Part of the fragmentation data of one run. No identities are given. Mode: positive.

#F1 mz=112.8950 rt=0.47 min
peaks:
  84.959: 0.34
  112.896: 1.00

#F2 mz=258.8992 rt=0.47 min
peaks:
  114.892: 1.00
  114.924: 0.05
  116.893: 0.16
  239.211: 0.49

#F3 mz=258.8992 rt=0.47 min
peaks:
  75.567: 0.08
  118.086: 1.00
  118.121: 0.07
  118.138: 0.05
  215.292: 0.15

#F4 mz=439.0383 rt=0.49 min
peaks:
  96.921: 0.75
  97.067: 0.06
  97.128: 0.05
  185.038: 0.10
  203.050: 0.09
  206.785: 0.07
  365.106: 1.00
  366.101: 0.15
  381.081: 0.15
  382.081: 0.05

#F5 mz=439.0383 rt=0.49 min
peaks:
  96.921: 1.00
  96.950: 0.06
  185.042: 0.25
  203.052: 0.32
  203.188: 0.04
  245.863: 0.04
  365.103: 0.12

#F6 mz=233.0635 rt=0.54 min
peaks:
  109.917: 0.19
  112.996: 0.38
  127.974: 0.18
  233.063: 1.00

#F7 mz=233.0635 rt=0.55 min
peaks:
  41.037: 0.31
  59.037: 0.20
  73.926: 1.00
  73.959: 0.06
  91.054: 0.28

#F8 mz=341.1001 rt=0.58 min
peaks:
  169.959: 0.71
  196.952: 1.00
  197.024: 0.16
  236.022: 0.82
  236.079: 0.10
  239.099: 0.35
  248.089: 0.84
  248.160: 0.05
  287.899: 0.60
  305.088: 0.43

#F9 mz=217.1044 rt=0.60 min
peaks:
  70.064: 1.00
  70.097: 0.07
  94.995: 0.60
  108.023: 0.06
  129.068: 0.89
  132.055: 0.19
  142.077: 0.81
  142.102: 0.09
  159.074: 0.11
  182.064: 0.19

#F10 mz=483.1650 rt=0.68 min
peaks:
  58.063: 0.07
  95.083: 0.81
  140.070: 1.00
  140.123: 0.05
  140.184: 0.06
  189.026: 0.62
  203.071: 0.36
  235.065: 0.18
  268.021: 0.15
  285.132: 0.11

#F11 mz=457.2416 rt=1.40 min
peaks:
  81.068: 0.15
  98.975: 0.24
  109.028: 0.25
  109.100: 0.14
  124.991: 0.19
  154.998: 0.14
  201.006: 0.18
  203.050: 0.25
  217.061: 0.25
  457.240: 1.00

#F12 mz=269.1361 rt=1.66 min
peaks:
  81.070: 0.46
  87.063: 0.48
  93.131: 0.06
  110.974: 1.00
  111.003: 0.10
  111.032: 0.07
  135.105: 0.73
  204.075: 0.12

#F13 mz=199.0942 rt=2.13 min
peaks:
  50.988: 0.13
  55.054: 0.11
  56.964: 1.00
  68.057: 0.14
  78.984: 0.13
  88.969: 0.13
  128.062: 0.13
  153.000: 0.13
  156.067: 0.14
  165.068: 0.11

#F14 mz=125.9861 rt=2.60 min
peaks:
  40.969: 0.27
  41.534: 0.25
  56.934: 1.00
  56.970: 0.07

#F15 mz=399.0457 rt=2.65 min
peaks:
  353.039: 1.00
  354.041: 0.10
  399.046: 0.29

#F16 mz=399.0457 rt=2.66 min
peaks:
  45.033: 0.11
  56.964: 0.33
  69.046: 0.10
  114.952: 0.10
  130.984: 0.29
  140.918: 0.10
  188.971: 0.98
  205.001: 1.00
  262.990: 0.19
  304.946: 0.09

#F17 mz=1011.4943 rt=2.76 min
peaks:
  111.041: 0.14
  179.083: 0.11
  249.089: 0.20
  267.100: 0.09
  267.135: 0.08
  327.157: 0.95
  355.152: 0.20
  415.172: 0.08
  517.241: 1.00

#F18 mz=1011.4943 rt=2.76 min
peaks:
  83.010: 0.34
  111.005: 0.11
  111.042: 0.91
  157.101: 0.31
  179.083: 0.76
  249.089: 1.00
  267.099: 0.18
  267.135: 0.10
  327.157: 0.65
  355.152: 0.13

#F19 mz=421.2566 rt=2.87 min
peaks:
  81.069: 0.20
  93.033: 0.20
  97.989: 0.86
  128.060: 0.20
  147.043: 0.93
  203.104: 0.18
  215.056: 0.47
  241.058: 1.00
  266.317: 0.14
  389.215: 0.26

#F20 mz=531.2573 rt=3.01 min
peaks:
  83.009: 0.33
  111.005: 0.08
  125.057: 0.88
  157.101: 0.51
  179.082: 0.47
  249.088: 1.00
  267.098: 0.09
  281.150: 0.06
  341.171: 0.19
  369.167: 0.10

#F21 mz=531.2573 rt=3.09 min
peaks:
  83.011: 0.19
  111.004: 0.24
  125.057: 1.00
  157.101: 0.14
  179.083: 0.37
  239.104: 0.09
  249.088: 0.97
  341.175: 0.13
  369.163: 0.09
  429.184: 0.08

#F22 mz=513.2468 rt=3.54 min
peaks:
  251.105: 1.00
  252.107: 0.04
  351.157: 0.29
  411.178: 0.14

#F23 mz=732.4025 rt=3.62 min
peaks:
  70.065: 0.05
  88.074: 0.18
  270.279: 1.00
  344.296: 0.07
  732.401: 0.28

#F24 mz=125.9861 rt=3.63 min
peaks:
  40.970: 1.00
  41.001: 0.05
  106.720: 0.14

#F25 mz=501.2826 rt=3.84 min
peaks:
  183.117: 0.06
  225.123: 0.05
  251.104: 1.00
  252.106: 0.04
  269.114: 0.49
  357.166: 0.52

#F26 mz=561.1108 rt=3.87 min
peaks:
  107.084: 0.25
  143.080: 0.33
  157.100: 1.00
  183.116: 0.46
  183.171: 0.04
  189.090: 0.36
  219.849: 0.15
  220.935: 0.30
  557.595: 0.08
  561.110: 0.27

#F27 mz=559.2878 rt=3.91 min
peaks:
  83.010: 0.53
  111.041: 0.76
  157.101: 0.88
  179.082: 0.60
  215.162: 0.17
  239.102: 0.14
  240.106: 0.25
  249.088: 1.00
  327.167: 0.13
  357.063: 0.28

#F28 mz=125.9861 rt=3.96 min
peaks:
  40.968: 0.28
  57.933: 0.41
  58.932: 0.46
  58.954: 0.05
  84.959: 1.00
  84.983: 0.11
  84.993: 0.13

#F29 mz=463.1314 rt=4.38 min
peaks:
  149.044: 0.28
  207.032: 0.09
  223.063: 1.00
  224.063: 0.05
  281.051: 0.44
  297.082: 0.42
  355.070: 0.47
  371.100: 0.24
  429.089: 0.05
  445.113: 0.06

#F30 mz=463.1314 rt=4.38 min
peaks:
  73.046: 0.20
  149.044: 0.20
  207.030: 0.31
  223.063: 0.96
  266.998: 0.12
  281.051: 1.00
  281.156: 0.04
  282.052: 0.05
  341.018: 0.11
  355.070: 0.35

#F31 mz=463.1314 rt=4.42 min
peaks:
  149.045: 0.25
  167.055: 0.05
  207.031: 0.08
  223.063: 1.00
  281.051: 0.73
  297.082: 0.71
  341.017: 0.05
  355.070: 0.34
  371.101: 0.32
  429.089: 0.08

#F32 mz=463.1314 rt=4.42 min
peaks:
  73.046: 0.14
  149.044: 0.15
  207.032: 0.24
  223.063: 0.78
  266.999: 0.14
  281.051: 1.00
  282.051: 0.04
  297.082: 0.05
  341.018: 0.05
  355.070: 0.23

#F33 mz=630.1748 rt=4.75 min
peaks:
  45.033: 0.07
  73.047: 0.46
  147.064: 0.24
  207.031: 0.66
  223.063: 0.43
  266.998: 0.44
  281.051: 1.00
  341.015: 0.12
  355.069: 0.37
  356.069: 0.07

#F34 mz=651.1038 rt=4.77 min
peaks:
  45.029: 0.32
  119.049: 1.00
  120.087: 0.66
  187.147: 0.73
  200.949: 0.60
  368.352: 0.48
  406.005: 0.40
  408.731: 0.60
  466.152: 0.73
  608.232: 0.30

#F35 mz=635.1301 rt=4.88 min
peaks:
  104.107: 0.07
  200.859: 0.01
  263.035: 0.02
  411.097: 0.08
  516.218: 0.08
  517.455: 0.01
  547.229: 0.10
  575.222: 0.07
  631.271: 0.03
  635.130: 1.00

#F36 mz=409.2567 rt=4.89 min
peaks:
  82.022: 0.06
  89.058: 0.08
  95.087: 0.06
  108.041: 0.05
  136.072: 0.10
  141.012: 0.05
  186.220: 1.00
  187.220: 0.04
  250.174: 0.05
  409.255: 0.53

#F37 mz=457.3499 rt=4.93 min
peaks:
  81.070: 0.33
  81.111: 0.01
  120.967: 0.19
  136.931: 0.24
  195.004: 0.32
  195.055: 0.02
  195.093: 0.02
  229.154: 0.22
  457.351: 1.00

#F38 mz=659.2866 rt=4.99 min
peaks:
  46.065: 0.84
  105.069: 0.68
  142.076: 0.31
  147.062: 0.35
  320.146: 0.32
  468.177: 0.31
  470.158: 0.25
  492.229: 0.27
  503.210: 0.31
  659.284: 1.00

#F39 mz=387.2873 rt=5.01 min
peaks:
  67.053: 0.25
  69.036: 0.45
  69.071: 0.07
  85.064: 1.00
  93.069: 0.46
  138.049: 0.16
  233.189: 0.07
  243.189: 0.17
  268.276: 0.14

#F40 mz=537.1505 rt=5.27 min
peaks:
  73.047: 0.25
  207.033: 0.04
  223.063: 0.25
  266.999: 0.29
  281.051: 0.27
  341.019: 0.05
  355.071: 1.00
  356.068: 0.07
  371.100: 0.17

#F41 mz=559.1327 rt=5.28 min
peaks:
  73.046: 0.59
  74.048: 0.26
  75.044: 0.21
  208.030: 0.15
  209.027: 0.18
  268.999: 0.15
  284.052: 0.10
  285.044: 0.09
  286.045: 0.11
  559.130: 1.00

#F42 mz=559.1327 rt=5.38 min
peaks:
  71.084: 0.21
  73.045: 0.13
  210.030: 0.46
  224.064: 1.00
  248.918: 0.22
  269.996: 0.53
  325.401: 0.06
  417.687: 0.20
  456.775: 0.12
  559.131: 0.20

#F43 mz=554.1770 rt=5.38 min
peaks:
  73.047: 0.15
  223.063: 0.44
  266.999: 0.13
  281.050: 0.11
  297.083: 0.13
  341.017: 0.05
  355.071: 1.00
  371.100: 0.42
  429.090: 0.07

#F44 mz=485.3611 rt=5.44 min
peaks:
  79.064: 0.05
  186.222: 1.00
  202.987: 0.21

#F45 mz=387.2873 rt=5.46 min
peaks:
  40.961: 0.74
  91.052: 1.00
  91.071: 0.25
  91.105: 0.09
  153.176: 0.46
  153.199: 0.07
  280.321: 0.50

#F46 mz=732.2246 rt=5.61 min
peaks:
  46.065: 0.50
  102.091: 0.11
  223.062: 0.13
  355.069: 0.25
  371.101: 0.39
  373.083: 0.13
  429.088: 0.07
  447.096: 0.13
  570.508: 0.68
  732.222: 1.00

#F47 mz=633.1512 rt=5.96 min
peaks:
  60.043: 0.02
  73.046: 0.04
  81.069: 0.02
  123.098: 0.02
  150.042: 0.03
  225.063: 0.03
  281.052: 0.04
  285.052: 0.02
  359.062: 0.02
  633.151: 1.00

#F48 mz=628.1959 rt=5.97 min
peaks:
  73.047: 1.00
  147.065: 0.09
  149.044: 0.06
  207.032: 0.27
  223.063: 0.22
  266.999: 0.59
  281.052: 0.43
  324.986: 0.04
  341.018: 0.23
  355.070: 0.26

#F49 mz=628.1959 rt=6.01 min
peaks:
  73.047: 1.00
  147.065: 0.14
  149.044: 0.06
  207.032: 0.42
  223.063: 0.31
  266.999: 0.97
  281.052: 0.61
  324.987: 0.05
  341.018: 0.28
  355.071: 0.35

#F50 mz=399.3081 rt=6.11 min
peaks:
  81.070: 1.00
  81.093: 0.07
  81.117: 0.04
  158.191: 0.22
  167.978: 0.41
  167.995: 0.15
  265.124: 0.23

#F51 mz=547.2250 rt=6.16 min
peaks:
  223.064: 1.00
  233.139: 0.19
  281.052: 0.21
  297.079: 0.15
  307.158: 0.74
  355.070: 0.47
  371.102: 0.72
  381.175: 0.58
  529.212: 0.13
  530.214: 0.11

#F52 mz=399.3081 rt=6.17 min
peaks:
  62.914: 1.00
  62.930: 0.21

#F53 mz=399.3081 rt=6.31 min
peaks:
  284.284: 0.18
  399.309: 1.00

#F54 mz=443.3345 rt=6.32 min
peaks:
  101.091: 0.01
  443.334: 1.00

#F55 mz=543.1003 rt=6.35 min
peaks:
  79.054: 0.18
  89.061: 0.54
  89.086: 0.10
  143.013: 0.09
  160.096: 0.10
  210.028: 0.23
  320.816: 0.06
  382.865: 0.13
  540.319: 0.04
  543.102: 1.00

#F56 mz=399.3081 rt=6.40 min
peaks:
  79.056: 1.00
  98.105: 0.37
  312.043: 0.22

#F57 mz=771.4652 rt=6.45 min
peaks:
  85.026: 0.03
  91.039: 0.06
  275.162: 0.07
  319.262: 0.05
  319.375: 0.02
  392.096: 0.02
  493.239: 0.14
  519.293: 0.19
  520.299: 0.13
  771.464: 1.00

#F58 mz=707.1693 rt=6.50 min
peaks:
  52.912: 0.01
  91.054: 0.02
  151.042: 0.01
  269.211: 0.01
  284.046: 0.01
  285.044: 0.02
  343.019: 0.01
  351.962: 0.01
  483.980: 0.01
  707.171: 1.00

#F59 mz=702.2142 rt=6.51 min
peaks:
  223.064: 0.38
  266.998: 0.09
  281.052: 0.23
  297.083: 0.19
  341.018: 0.24
  355.070: 0.77
  371.102: 1.00
  372.100: 0.07
  429.089: 0.60
  445.119: 0.45

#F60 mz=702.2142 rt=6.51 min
peaks:
  73.047: 0.85
  147.065: 0.23
  207.032: 0.39
  223.064: 0.32
  266.999: 0.89
  281.052: 1.00
  341.019: 0.89
  342.018: 0.08
  355.069: 0.69
  356.068: 0.07

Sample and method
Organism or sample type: Thapsia garganica
Preparation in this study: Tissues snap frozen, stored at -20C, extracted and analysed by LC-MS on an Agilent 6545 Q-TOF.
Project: Thapsia Chemical Defense
